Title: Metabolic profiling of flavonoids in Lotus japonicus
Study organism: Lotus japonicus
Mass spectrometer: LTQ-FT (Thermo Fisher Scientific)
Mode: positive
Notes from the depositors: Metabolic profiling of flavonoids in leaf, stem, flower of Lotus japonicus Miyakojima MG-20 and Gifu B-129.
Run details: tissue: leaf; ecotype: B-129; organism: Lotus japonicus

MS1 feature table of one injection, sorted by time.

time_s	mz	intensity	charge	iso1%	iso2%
2223	811.331	3.6e4	-	-	-
2224	753.594	4.5e4	-	-	-
2224	811.254	4.1e4	-	-	-
2224	711.827	2.5e4	-	-	-
2224	703.287	2.4e4	-	-	-
2224	762.813	4.4e4	-	-	-
2224	1140.610	3.2e4	-	-	-
2225	753.378	2.8e4	-	-	-
2225	703.421	2.4e4	-	-	-
2225	879.191	1.9e4	-	-	-
2226	800.260	5.1e4	1	47	-
2226	811.485	4.1e4	-	-	-
2226	266.232	4.0e4	-	-	-
2226	811.716	2.4e4	-	-	-
2226	805.216	2.0e4	-	-	-
2226	811.176	1.8e4	-	-	-
2227	879.108	3.0e4	-	-	-
2228	753.451	4.0e4	-	-	-
2229	753.879	2.0e4	-	-	-
2229	1101.655	2.0e4	-	-	-
2229	762.600	1.8e4	-	-	-
2229	786.302	1.6e4	-	-	-
2229	821.257	6.0e4	-	-	-
2229	753.521	5.5e4	-	-	-
2230	753.809	2.9e4	-	-	-
2230	879.025	2.9e4	-	-	-
2230	579.159	2.6e4	1	36	39
2230	811.564	8.8e4	-	-	-
2230	377.040	6.4e4	-	-	-
2230	753.737	2.8e4	-	-	-
2230	753.307	1.7e4	-	-	-
2231	878.858	2.0e4	-	-	-
2231	821.339	1.7e4	-	-	-
2232	578.150	4.2e4	-	-	-
2232	379.039	3.5e4	-	-	-
2232	753.379	2.2e4	-	-	-
2233	378.035	7.1e4	-	-	-
2233	249.206	4.4e4	-	-	-
2234	578.307	3.7e4	-	-	-
2234	376.038	6.2e4	-	-	-
2235	578.147	2.6e4	-	-	-
2235	711.306	2.2e4	-	-	-
2235	811.639	2.0e4	-	-	-
2236	810.393	5.2e4	-	-	-
2236	250.210	3.5e4	-	-	-
2236	878.860	2.1e4	-	-	-
2236	776.152	1.9e4	-	-	-
2236	570.325	1.8e4	-	-	-
2237	753.809	4.9e4	-	-	-
2237	753.665	4.7e4	-	-	-
2237	775.971	2.8e4	-	-	-
2237	579.159	1.8e4	-	-	-
2238	380.028	7.4e4	-	-	-
2238	853.569	5.0e4	-	-	-
2238	377.044	4.8e4	-	-	-
2238	670.237	1.9e4	-	-	-
2239	344.134	3.3e4	-	-	-
2239	853.467	3.1e4	-	-	-
2239	853.667	2.4e4	-	-	-
2239	610.266	5.4e4	-	-	-
2240	249.206	3.9e4	-	-	-
2240	266.232	3.3e4	-	-	-
2240	853.266	2.5e4	-	-	-
2240	654.297	2.3e4	-	-	-
2240	811.717	2.2e4	-	-	-
2240	948.184	1.9e4	-	-	-
2241	711.223	3.3e4	-	-	-
2241	753.451	2.6e4	-	-	-
2241	380.032	2.0e4	-	-	-
2241	1066.579	2.9e4	-	-	-
2242	637.270	2.6e4	-	-	-
2242	378.136	1.7e4	-	-	-
2242	811.257	6.0e4	-	-	-
2242	853.369	5.1e4	-	-	-
2242	776.059	4.3e4	-	-	-
2243	811.919	1.9e4	-	-	-
2244	344.134	9.4e4	-	-	-
2244	761.226	5.3e4	1	36	-
2244	249.206	4.0e4	-	-	-
2244	775.880	3.2e4	-	-	-
2244	753.311	3.6e4	-	-	-
2245	349.089	3.3e4	-	-	-
2245	775.698	2.8e4	-	-	-
2245	711.307	2.6e4	-	-	-
2245	757.274	7.3e4	1	22	-
2245	378.035	6.4e4	-	-	-
2245	675.189	3.2e4	1	29	-
2245	561.832	3.0e4	2	65	-
2245	645.179	2.4e4	1	58	-
2245	354.175	2.0e4	-	-	-
2245	756.252	1.8e4	-	-	-
2245	723.240	1.6e4	-	-	-
2246	853.166	2.7e4	-	-	-
2246	947.962	2.0e4	-	-	-
2246	640.224	8.3e4	1	29	-
2246	1066.331	1.8e4	-	-	-
2247	605.186	3.6e4	1	33	-
2248	753.662	2.6e4	-	-	-
2248	947.849	2.1e4	-	-	-
2248	667.297	2.7e4	1	48	-
2248	711.390	2.1e4	-	-	-
2248	948.184	1.7e4	-	-	-
2249	354.176	3.2e4	-	-	-
2249	878.940	1.6e4	-	-	-
2250	1141.658	3.1e4	-	-	-
2250	1140.612	2.6e4	-	-	-
2252	266.232	3.5e4	-	-	-
2252	271.188	2.2e4	-	-	-
2253	1139.612	6.8e4	-	-	-
2253	250.211	5.5e4	-	-	-
2254	378.035	6.9e4	-	-	-
2254	327.107	4.8e4	-	-	-
2256	249.206	4.1e4	-	-	-
2256	328.110	1.7e4	-	-	-
2257	711.562	4.5e4	-	-	-
2258	775.970	1.6e4	-	-	-
2258	433.107	1.1e5	1	34	-
2258	1230.293	3.2e4	-	-	-
2259	280.428	7.6e4	3	42	-
2259	421.136	6.7e4	2	44	-
2259	280.426	6.7e4	3	48	-
2259	670.234	2.3e4	-	-	-
2259	210.318	1.7e4	-	-	-
2259	879.232	8.5e4	-	-	-
2259	280.424	7.1e4	3	33	-
2259	766.215	5.9e4	2	63	-
2259	1205.323	5.7e4	1	65	-
2259	675.190	5.4e4	1	27	-
2259	1017.255	3.3e4	-	-	-
2259	842.241	3.2e4	-	-	-
2259	210.319	2.9e4	-	-	-
2259	1222.299	2.6e4	-	-	-
2259	866.266	2.5e4	-	-	-
2259	271.188	2.3e4	-	-	-
2260	378.035	7.7e4	-	-	-
2260	431.629	6.3e4	2	41	-
2260	349.089	5.1e4	-	-	-
2260	707.127	3.9e4	-	-	-
2260	266.232	3.7e4	1	15	-
2260	603.165	3.0e4	-	-	-
2260	715.121	2.6e4	1	38	69
2260	1280.384	2.4e4	2	94	-
2260	550.849	2.4e4	-	-	-
2260	280.758	2.3e4	-	-	-
2260	1449.550	1.7e4	-	-	-
2261	376.038	7.0e4	-	-	-
2261	860.249	5.9e4	2	70	-
2261	1221.295	4.4e4	-	-	-
2261	880.235	3.8e4	-	-	-
2261	691.155	2.8e4	-	-	-
2261	1229.290	2.2e4	-	-	-
2261	448.218	2.0e4	-	-	-
2261	1230.549	1.8e4	2	93	-
2261	868.236	1.8e4	-	-	-
2262	1205.264	5.0e4	-	-	-
2262	249.206	4.3e4	1	17	-
2262	603.667	1.8e4	-	-	-
2263	210.320	1.8e4	-	-	-
2263	509.132	1.6e4	2	53	-
2264	378.035	6.3e4	-	-	-
2264	767.219	1.9e4	-	-	-
2265	1126.653	3.5e4	-	-	-
2265	594.182	3.8e4	1	32	-
2266	266.232	3.4e4	-	-	-
2266	1101.655	2.3e4	-	-	-
2267	380.032	5.6e4	-	-	-
2267	391.287	3.6e4	-	-	-
2268	271.188	2.3e4	-	-	-
2270	249.206	3.9e4	-	-	-
2270	599.136	2.5e4	-	-	-
2271	810.390	9.7e4	-	-	-
2273	1140.654	6.4e4	-	-	-
2273	249.206	3.7e4	-	-	-
2275	955.294	1.9e4	-	-	-
2275	667.297	2.7e4	-	-	-
2276	551.338	1.6e4	-	-	-
2277	562.843	1.6e4	-	-	-
2279	376.038	6.9e4	-	-	-
2279	271.188	2.0e4	-	-	-
2283	378.035	6.1e4	-	-	-
2284	920.253	1.7e4	-	-	-
2285	266.232	3.9e4	-	-	-
2285	811.922	4.2e4	-	-	-
2285	674.129	1.9e4	-	-	-
2286	919.250	3.8e4	-	-	-
2287	561.840	6.2e4	-	-	-
2287	249.206	4.2e4	-	-	-
2287	562.334	1.9e4	-	-	-
2287	1102.659	1.6e4	-	-	-
2288	378.035	6.0e4	-	-	-
2289	271.188	2.8e4	-	-	-
2289	540.612	1.6e4	-	-	-
2292	406.148	2.1e4	-	-	-
2293	249.206	3.6e4	-	-	-
2293	853.276	2.9e4	2	87	-
2294	610.276	7.7e4	-	-	-
2294	624.192	3.5e4	1	29	-
2295	271.188	2.5e4	-	-	-
2296	249.206	4.0e4	1	18	-
2296	725.229	1.6e4	-	-	-
2297	650.265	1.6e4	1	37	-
2298	810.389	5.9e4	-	-	-
2299	1140.615	3.2e4	-	-	-
2300	249.206	3.9e4	-	-	-
2301	1139.650	8.0e4	-	-	-
2301	815.991	1.9e4	-	-	-
2302	376.038	6.8e4	-	-	-
2302	1101.655	2.4e4	-	-	-
2302	1016.158	4.4e4	-	-	-
2303	378.035	6.5e4	-	-	-
2303	266.232	3.4e4	1	18	-
2303	533.220	3.2e4	1	33	-
2303	1016.327	1.8e4	-	-	-
2304	528.265	5.6e4	-	-	-
2304	818.982	2.6e4	-	-	-
2304	1161.087	2.2e4	-	-	-
2304	812.990	2.0e4	-	-	-
2304	903.180	2.0e4	3	114	-
2304	903.402	2.7e4	-	-	-
2305	266.232	3.9e4	-	-	-
2305	1161.230	1.6e4	-	-	-
2305	1161.660	1.6e4	-	-	-
2306	1354.437	2.4e4	-	-	-
2306	1417.497	2.1e4	1	54	39
2308	1139.613	7.1e4	-	-	-
2308	1016.445	2.2e4	-	-	-
2308	903.292	1.9e4	-	-	-
2310	271.188	2.3e4	-	-	-
2310	1016.078	2.2e4	-	-	-
2310	1160.944	1.9e4	-	-	-
2311	1016.203	3.6e4	-	-	-
2311	1101.655	2.2e4	-	-	-
2313	1354.106	3.4e4	-	-	-
2315	271.188	2.5e4	-	-	-
2315	1161.042	3.1e4	-	-	-
2316	266.232	4.1e4	-	-	-
2316	906.263	2.6e4	1	58	-
2317	442.141	1.9e4	2	41	-
2317	903.175	3.0e4	-	-	-
2317	816.957	2.6e4	-	-	-
2320	1015.951	2.6e4	-	-	-
2320	378.035	6.3e4	-	-	-
2320	875.260	2.3e4	1	46	-
2321	1126.632	4.6e4	-	-	-
2321	635.254	6.8e4	1	29	-
2321	939.313	3.1e4	1	46	-
2322	249.206	3.9e4	-	-	-
2322	652.281	2.4e4	-	-	-
2322	657.236	2.0e4	-	-	-
2322	1102.658	1.6e4	-	-	-
2323	559.362	1.6e4	-	-	-
2324	266.232	3.7e4	-	-	-
2324	729.275	1.7e4	-	-	-
2325	690.283	2.4e4	-	-	-
2327	249.206	3.7e4	-	-	-
2327	333.649	1.9e4	2	30	-
2328	689.279	6.1e4	-	-	-
2328	1126.647	5.5e4	-	-	-
2329	967.648	5.1e4	-	-	-
2329	1129.089	2.8e4	-	-	-
2329	1007.339	1.9e4	1	55	-
2330	249.206	4.0e4	-	-	-
2330	266.232	3.3e4	-	-	-
2330	1129.422	2.6e4	-	-	-
2330	312.115	2.6e4	-	-	-
2331	968.364	5.3e4	-	-	-
2331	294.596	2.3e4	2	26	-
2331	423.535	1.7e4	-	-	-
2331	1054.682	1.9e4	-	-	-
2332	645.158	3.5e4	1	27	-
2332	743.165	3.5e4	2	63	-
2332	559.181	2.9e4	1	36	-
2332	298.092	2.1e4	-	-	-
2332	440.068	2.1e4	2	79	-
2332	752.838	1.8e4	3	177	-
2333	847.444	9.4e4	-	-	-
2333	583.106	4.5e4	-	-	-
2333	578.150	3.0e4	-	-	-
2333	1101.655	2.5e4	1	72	-
2333	581.100	2.0e4	-	-	-
2333	623.037	1.7e4	-	-	-
2334	895.101	5.7e4	1	42	-
2334	847.570	5.4e4	-	-	-
2334	615.043	3.7e4	1	28	-
2334	894.093	2.6e4	-	-	-
2334	281.065	1.9e4	-	-	-
2334	1128.752	1.6e4	-	-	-
2334	1128.921	3.3e4	-	-	-
2334	720.126	8.0e4	2	103	-
2334	699.168	4.2e4	2	73	-
2334	753.395	2.7e4	-	-	-
2334	1160.190	1.9e4	-	-	-
2335	926.275	1.1e5	1	57	-
2335	580.097	9.9e4	2	48	-
2335	853.185	5.7e4	-	-	-
2335	753.284	2.4e4	-	-	-
2335	911.968	1.6e4	-	-	-
2336	1103.702	6.7e4	-	-	-
2336	861.179	3.4e4	1	61	-
2336	885.146	2.7e4	-	-	-
2336	1054.434	2.2e4	1	60	-
2336	863.150	1.6e4	-	-	-
2336	423.598	1.6e4	-	-	-
2337	967.935	9.5e4	-	-	-
2337	440.060	4.0e4	-	-	-
2337	968.077	1.0e5	-	-	-
2337	541.189	9.0e4	1	32	-
2337	378.035	7.6e4	1	15	85
2337	879.129	7.3e4	1	43	-
2337	846.692	4.2e4	-	-	-
2337	1159.187	3.0e4	-	-	-
2337	854.188	2.7e4	-	-	-
2337	536.224	2.6e4	-	-	-
2337	559.139	2.3e4	2	69	-
2337	1129.255	2.2e4	-	-	-
2337	853.251	1.8e4	-	-	-
2337	847.821	1.7e4	-	-	-
2338	377.041	4.6e4	-	-	-
2338	1118.684	3.0e4	-	-	-
2338	501.197	2.0e4	-	-	-
2338	847.695	3.8e4	-	-	-
2338	875.258	3.2e4	1	39	-
2339	752.950	2.6e4	-	-	-
2339	426.639	1.8e4	2	38	-
2340	968.652	3.9e4	-	-	-
2340	1129.589	3.2e4	-	-	-
2340	625.036	2.7e4	-	-	-
2340	863.175	1.9e4	-	-	-
2340	1129.757	1.9e4	-	-	-
2340	1217.412	1.7e4	-	-	-
2341	520.211	3.8e4	-	-	-
2341	968.507	3.4e4	-	-	-
2341	882.075	2.1e4	-	-	-
2341	540.612	1.6e4	-	-	-
2341	610.276	6.7e4	-	-	-
2341	894.962	2.6e4	-	-	-
2342	837.212	2.7e4	1	59	-
2342	271.188	2.1e4	-	-	-
2343	536.225	2.3e4	-	-	-
2343	753.057	5.3e4	-	-	-
2344	635.254	9.9e4	-	-	-
2344	675.247	2.4e4	1	39	-
2345	670.292	9.5e4	1	33	-
2345	609.268	2.1e4	-	-	-
2345	689.174	1.7e4	-	-	-
2346	653.284	8.3e4	-	-	-
2346	249.206	3.7e4	-	-	-
2346	652.267	3.0e4	-	-	-
2346	373.222	2.9e4	-	-	-
2346	636.258	2.6e4	-	-	-
2346	326.141	2.5e4	2	29	-
2346	968.220	8.2e4	-	-	-
2347	657.236	9.4e4	1	33	-
2348	1139.651	4.2e4	1	64	37
2349	847.051	9.6e4	-	-	-
2353	266.232	3.2e4	-	-	-
2353	929.367	2.1e4	1	39	-
2354	376.038	7.6e4	-	-	-
2354	378.035	7.0e4	-	-	-
2354	689.279	4.5e4	1	33	-
2355	847.573	4.6e4	-	-	-
2355	559.353	2.9e4	-	-	-
2355	249.206	3.7e4	-	-	-
2355	865.276	2.3e4	1	41	-
2355	989.495	2.1e4	-	-	-
2355	625.034	1.7e4	-	-	-
2356	1101.655	2.5e4	-	-	-
2356	440.068	2.4e4	-	-	-
2356	860.657	1.7e4	2	64	-
2356	581.100	3.7e4	-	-	-
2356	611.289	2.5e4	-	-	-
2357	615.043	5.0e4	1	28	-
2357	266.232	2.6e4	-	-	-
2357	863.151	2.3e4	-	-	-
2358	858.208	4.2e4	1	42	-
2359	599.071	3.2e4	-	-	-
2359	896.105	3.0e4	-	-	-
2359	319.021	1.7e4	-	-	-
2359	1125.647	9.0e4	-	-	-
2359	858.178	2.6e4	-	-	-
2360	885.146	2.5e4	-	-	-
2360	764.312	1.9e4	-	-	-
2361	720.126	9.9e4	2	76	-
2361	583.106	9.2e4	-	-	-
2361	298.092	8.5e4	-	-	-
2361	895.101	7.3e4	-	-	-
2361	623.037	3.8e4	1	28	-
2361	550.849	2.1e4	-	-	-
2361	959.520	1.9e4	-	-	-
2361	949.228	4.8e4	-	-	-
2361	497.201	4.1e4	-	-	-
2362	378.035	7.4e4	-	-	-
2362	1253.616	5.6e4	1	66	28
2362	266.232	2.8e4	-	-	-
2362	1159.187	2.5e4	-	-	-
2362	729.275	2.3e4	-	-	-
2362	894.093	1.9e4	-	-	-
2362	711.177	7.6e4	1	38	-
2362	536.264	6.6e4	1	23	-
2362	584.109	2.7e4	-	-	-
